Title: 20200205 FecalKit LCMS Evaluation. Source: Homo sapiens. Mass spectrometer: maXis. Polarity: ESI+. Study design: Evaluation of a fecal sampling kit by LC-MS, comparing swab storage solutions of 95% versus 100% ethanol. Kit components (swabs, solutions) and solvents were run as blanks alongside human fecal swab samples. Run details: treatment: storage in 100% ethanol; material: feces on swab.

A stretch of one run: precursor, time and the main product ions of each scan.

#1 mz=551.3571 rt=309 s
[121.062, Intensität 6 | 124.049, Intensität 4 | 136.087, Intensität 46 | 137.090, Intensität 5 | 180.081, Intensität 100 | 181.085, Intensität 6 | 259.166, Intensität 100 | 260.169, Intensität 20 | 299.164, Intensität 5 | 300.173, Intensität 4 | 301.180, Intensität 12 | 303.160, Intensität 9 | 305.175, Intensität 23 | 306.181, Intensität 6 | 426.267, Intensität 14 | 427.275, Intensität 5 | 549.344, Intensität 5 | 551.351, Intensität 8]

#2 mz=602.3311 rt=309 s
[103.009, Intensität 11 | 131.059, Intensität 10 | 140.042, Intensität 8 | 154.991, Intensität 8 | 181.086, Intensität 7 | 206.988, Intensität 9 | 243.013, Intensität 10 | 268.046, Intensität 6 | 286.056, Intensität 100 | 287.062, Intensität 13 | 299.245, Intensität 16 | 515.303, Intensität 7 | 584.324, Intensität 8 | 590.123, Intensität 7 | 599.299, Intensität 10 | 600.314, Intensität 6 | 600.420, Intensität 8 | 602.329, Intensität 41]

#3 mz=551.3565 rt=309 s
[124.050, Intensität 6 | 136.087, Intensität 37 | 137.089, Intensität 4 | 180.081, Intensität 77 | 181.085, Intensität 9 | 259.166, Intensität 100 | 260.169, Intensität 19 | 301.179, Intensität 7 | 303.156, Intensität 3 | 305.174, Intensität 31 | 306.178, Intensität 6 | 426.267, Intensität 11 | 427.272, Intensität 3 | 551.355, Intensität 10]

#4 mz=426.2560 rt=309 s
[149.107, Intensität 3 | 154.986, Intensität 5 | 177.071, Intensität 3 | 216.047, Intensität 4 | 254.232, Intensität 16 | 285.230, Intensität 100 | 286.233, Intensität 15 | 287.240, Intensität 4 | 365.201, Intensität 11 | 406.308, Intensität 4 | 408.244, Intensität 23 | 409.246, Intensität 6 | 412.313, Intensität 4 | 426.258, Intensität 35]

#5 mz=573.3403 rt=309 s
[110.043, Intensität 2 | 146.034, Intensität 14 | 148.049, Intensität 10 | 180.083, Intensität 4 | 184.051, Intensität 3 | 202.065, Intensität 41 | 203.065, Intensität 4 | 281.148, Intensität 7 | 283.159, Intensität 3 | 315.155, Intensität 40 | 316.159, Intensität 12 | 323.169, Intensität 3 | 327.157, Intensität 18 | 328.163, Intensität 5 | 449.259, Intensität 2 | 571.275, Intensität 2 | 571.321, Intensität 11 | 573.339, Intensität 100]

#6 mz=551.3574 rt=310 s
[136.088, Intensität 35 | 137.090, Intensität 4 | 180.081, Intensität 79 | 181.085, Intensität 8 | 259.166, Intensität 100 | 260.170, Intensität 18 | 301.178, Intensität 5 | 305.174, Intensität 32 | 306.177, Intensität 6 | 426.270, Intensität 12 | 427.273, Intensität 4 | 551.357, Intensität 9]

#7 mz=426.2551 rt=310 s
[154.989, Intensität 3 | 211.186, Intensität 4 | 216.046, Intensität 3 | 254.234, Intensität 11 | 285.230, Intensität 100 | 286.233, Intensität 17 | 365.201, Intensität 10 | 406.306, Intensität 6 | 408.247, Intensität 18 | 409.242, Intensität 5 | 426.256, Intensität 29]

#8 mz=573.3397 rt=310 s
[136.087, Intensität 4 | 146.035, Intensität 11 | 148.049, Intensität 11 | 180.080, Intensität 3 | 202.066, Intensität 42 | 203.067, Intensität 5 | 281.151, Intensität 8 | 283.161, Intensität 2 | 313.140, Intensität 2 | 315.155, Intensität 41 | 316.158, Intensität 5 | 323.157, Intensität 3 | 327.157, Intensität 19 | 328.156, Intensität 2 | 448.248, Intensität 4 | 571.322, Intensität 3 | 571.832, Intensität 2 | 573.340, Intensität 100]

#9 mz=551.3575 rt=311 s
[124.050, Intensität 4 | 136.087, Intensität 35 | 137.091, Intensität 4 | 180.082, Intensität 74 | 181.084, Intensität 9 | 259.166, Intensität 100 | 260.170, Intensität 19 | 301.178, Intensität 6 | 305.174, Intensität 32 | 306.178, Intensität 6 | 426.268, Intensität 12 | 427.274, Intensität 4 | 551.357, Intensität 10]

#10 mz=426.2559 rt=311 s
[142.003, Intensität 3 | 154.989, Intensität 3 | 216.046, Intensität 6 | 254.230, Intensität 5 | 285.230, Intensität 100 | 286.231, Intensität 19 | 287.235, Intensität 3 | 365.201, Intensität 13 | 406.310, Intensität 3 | 408.245, Intensität 18 | 426.259, Intensität 31]

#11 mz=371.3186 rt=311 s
[212.219, Intensität 6 | 268.250, Intensität 100 | 269.253, Intensität 17 | 371.318, Intensität 10]

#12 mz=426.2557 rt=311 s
[83.053, Intensität 4 | 133.079, Intensität 3 | 135.056, Intensität 4 | 149.076, Intensität 6 | 159.097, Intensität 3 | 211.194, Intensität 6 | 254.233, Intensität 8 | 255.200, Intensität 5 | 285.230, Intensität 100 | 286.236, Intensität 18 | 365.206, Intensität 16 | 366.206, Intensität 4 | 406.308, Intensität 14 | 407.316, Intensität 5 | 408.246, Intensität 20 | 409.250, Intensität 5 | 418.703, Intensität 3 | 426.253, Intensität 44]

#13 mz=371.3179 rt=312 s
[212.220, Intensität 13 | 268.250, Intensität 100 | 269.254, Intensität 17 | 371.318, Intensität 12]

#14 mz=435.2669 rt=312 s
[85.035, Intensität 3 | 109.074, Intensität 3 | 124.995, Intensität 3 | 125.068, Intensität 2 | 129.076, Intensität 2 | 215.166, Intensität 3 | 277.242, Intensität 3 | 295.250, Intensität 7 | 357.226, Intensität 2 | 357.268, Intensität 3 | 375.237, Intensität 4 | 415.300, Intensität 2 | 416.310, Intensität 3 | 417.316, Intensität 3 | 418.331, Intensität 3 | 433.247, Intensität 12 | 433.318, Intensität 2 | 435.266, Intensität 100]

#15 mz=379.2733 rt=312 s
[81.039, Intensität 2 | 119.058, Intensität 2 | 120.063, Intensität 3 | 121.074, Intensität 3 | 123.032, Intensität 2 | 151.090, Intensität 3 | 175.128, Intensität 2 | 275.148, Intensität 3 | 317.241, Intensität 2 | 332.298, Intensität 2 | 341.205, Intensität 3 | 359.274, Intensität 4 | 361.250, Intensität 3 | 362.297, Intensität 3 | 363.291, Intensität 2 | 377.257, Intensität 27 | 377.353, Intensität 12 | 379.275, Intensität 100]

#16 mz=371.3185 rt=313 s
[147.093, Intensität 3 | 212.220, Intensität 30 | 213.224, Intensität 3 | 268.250, Intensität 100 | 269.253, Intensität 15 | 357.269, Intensität 8 | 371.317, Intensität 10]

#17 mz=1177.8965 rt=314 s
[215.161, Intensität 3 | 339.258, Intensität 9 | 357.270, Intensität 100 | 358.273, Intensität 35 | 359.277, Intensität 5 | 375.281, Intensität 16 | 376.285, Intensität 4 | 785.598, Intensität 45 | 786.601, Intensität 25 | 787.606, Intensität 7]

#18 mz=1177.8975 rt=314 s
[195.119, Intensität 5 | 215.162, Intensität 6 | 221.136, Intensität 5 | 243.195, Intensität 4 | 247.153, Intensität 5 | 275.186, Intensität 4 | 321.246, Intensität 5 | 339.258, Intensität 17 | 340.262, Intensität 4 | 357.270, Intensität 100 | 358.273, Intensität 59 | 359.276, Intensität 8 | 375.281, Intensität 27 | 376.285, Intensität 7 | 767.586, Intensität 4 | 785.598, Intensität 51 | 786.602, Intensität 34 | 787.605, Intensität 11]

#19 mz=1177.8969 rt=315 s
[195.119, Intensität 5 | 215.161, Intensität 6 | 221.136, Intensität 4 | 243.195, Intensität 4 | 247.153, Intensität 5 | 275.186, Intensität 3 | 321.246, Intensität 5 | 339.258, Intensität 16 | 340.262, Intensität 4 | 357.270, Intensität 100 | 358.273, Intensität 58 | 359.276, Intensität 7 | 375.282, Intensität 27 | 376.285, Intensität 7 | 767.586, Intensität 4 | 785.598, Intensität 53 | 786.603, Intensität 36 | 787.605, Intensität 12]

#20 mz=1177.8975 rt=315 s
[195.118, Intensität 3 | 215.162, Intensität 4 | 221.136, Intensität 3 | 247.154, Intensität 3 | 321.247, Intensität 4 | 339.258, Intensität 11 | 357.270, Intensität 100 | 358.273, Intensität 41 | 359.276, Intensität 5 | 375.282, Intensität 19 | 376.285, Intensität 5 | 785.598, Intensität 49 | 786.602, Intensität 30 | 787.605, Intensität 8]

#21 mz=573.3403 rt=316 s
[136.088, Intensität 1 | 146.034, Intensität 6 | 148.050, Intensität 7 | 149.052, Intensität 1 | 202.066, Intensität 29 | 203.070, Intensität 4 | 269.148, Intensität 1 | 281.149, Intensität 4 | 283.167, Intensität 1 | 315.157, Intensität 26 | 316.160, Intensität 5 | 317.157, Intensität 1 | 323.161, Intensität 2 | 327.157, Intensität 18 | 328.162, Intensität 3 | 448.250, Intensität 2 | 573.340, Intensität 100]

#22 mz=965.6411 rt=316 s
[148.050, Intensität 3 | 202.065, Intensität 20 | 315.156, Intensität 27 | 316.159, Intensität 5 | 327.157, Intensität 17 | 573.340, Intensität 100 | 574.344, Intensität 36 | 575.351, Intensität 13]

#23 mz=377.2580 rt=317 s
[119.059, Intensität 4 | 121.075, Intensität 5 | 133.076, Intensität 5 | 135.092, Intensität 9 | 147.094, Intensität 6 | 149.110, Intensität 5 | 161.111, Intensität 5 | 175.128, Intensität 5 | 189.145, Intensität 5 | 195.120, Intensität 6 | 215.163, Intensität 5 | 243.196, Intensität 5 | 261.171, Intensität 4 | 321.248, Intensität 5 | 339.260, Intensität 15 | 357.270, Intensität 100 | 358.274, Intensität 35 | 377.258, Intensität 79]

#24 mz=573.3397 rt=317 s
[146.033, Intensität 13 | 148.049, Intensität 7 | 149.049, Intensität 2 | 180.081, Intensität 2 | 202.064, Intensität 56 | 203.070, Intensität 3 | 269.149, Intensität 3 | 281.149, Intensität 4 | 315.156, Intensität 50 | 316.165, Intensität 6 | 323.159, Intensität 4 | 327.157, Intensität 24 | 328.160, Intensität 6 | 437.254, Intensität 2 | 448.259, Intensität 3 | 449.253, Intensität 2 | 571.351, Intensität 3 | 573.341, Intensität 100]

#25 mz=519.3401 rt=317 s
[123.029, Intensität 2 | 141.042, Intensität 48 | 142.042, Intensität 3 | 395.216, Intensität 3 | 413.227, Intensität 3 | 417.303, Intensität 7 | 418.309, Intensität 2 | 431.246, Intensität 3 | 432.240, Intensität 2 | 449.250, Intensität 2 | 459.320, Intensität 6 | 460.323, Intensität 2 | 517.311, Intensität 3 | 517.349, Intensität 2 | 517.379, Intensität 3 | 519.340, Intensität 100]

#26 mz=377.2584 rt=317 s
[91.024, Intensität 3 | 121.075, Intensität 2 | 135.092, Intensität 2 | 147.093, Intensität 4 | 149.110, Intensität 3 | 161.110, Intensität 2 | 175.128, Intensität 3 | 195.120, Intensität 3 | 215.164, Intensität 3 | 221.138, Intensität 2 | 261.171, Intensität 2 | 334.130, Intensität 3 | 339.258, Intensität 6 | 340.264, Intensität 2 | 357.272, Intensität 45 | 358.274, Intensität 16 | 359.278, Intensität 2 | 377.258, Intensität 100]

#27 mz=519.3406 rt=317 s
[123.028, Intensität 3 | 141.042, Intensität 47 | 142.046, Intensität 3 | 395.220, Intensität 2 | 417.306, Intensität 6 | 418.311, Intensität 3 | 431.238, Intensität 2 | 459.317, Intensität 5 | 517.336, Intensität 2 | 517.385, Intensität 2 | 519.340, Intensität 100]

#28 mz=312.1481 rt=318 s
[86.066, Intensität 4 | 112.048, Intensität 42 | 131.023, Intensität 7 | 141.045, Intensität 56 | 159.021, Intensität 10 | 161.039, Intensität 10 | 164.085, Intensität 5 | 169.044, Intensität 69 | 170.048, Intensität 6 | 180.085, Intensität 4 | 197.044, Intensität 21 | 198.045, Intensität 4 | 199.056, Intensität 17 | 200.058, Intensität 7 | 227.054, Intensität 100 | 228.056, Intensität 9 | 285.108, Intensität 4 | 312.149, Intensität 95]

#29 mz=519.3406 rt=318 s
[123.028, Intensität 1 | 141.042, Intensität 35 | 142.046, Intensität 3 | 417.306, Intensität 5 | 418.312, Intensität 2 | 459.320, Intensität 3 | 460.321, Intensität 1 | 517.320, Intensität 1 | 517.379, Intensität 2 | 519.340, Intensität 100]

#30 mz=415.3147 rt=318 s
[107.058, Intensität 4 | 133.077, Intensität 6 | 145.077, Intensität 6 | 147.094, Intensität 8 | 159.094, Intensität 9 | 161.109, Intensität 8 | 171.097, Intensität 5 | 199.128, Intensität 5 | 213.146, Intensität 9 | 227.162, Intensität 8 | 239.163, Intensität 8 | 241.182, Intensität 7 | 255.195, Intensität 8 | 256.247, Intensität 6 | 289.201, Intensität 5 | 397.304, Intensität 100 | 398.306, Intensität 32 | 415.314, Intensität 40]
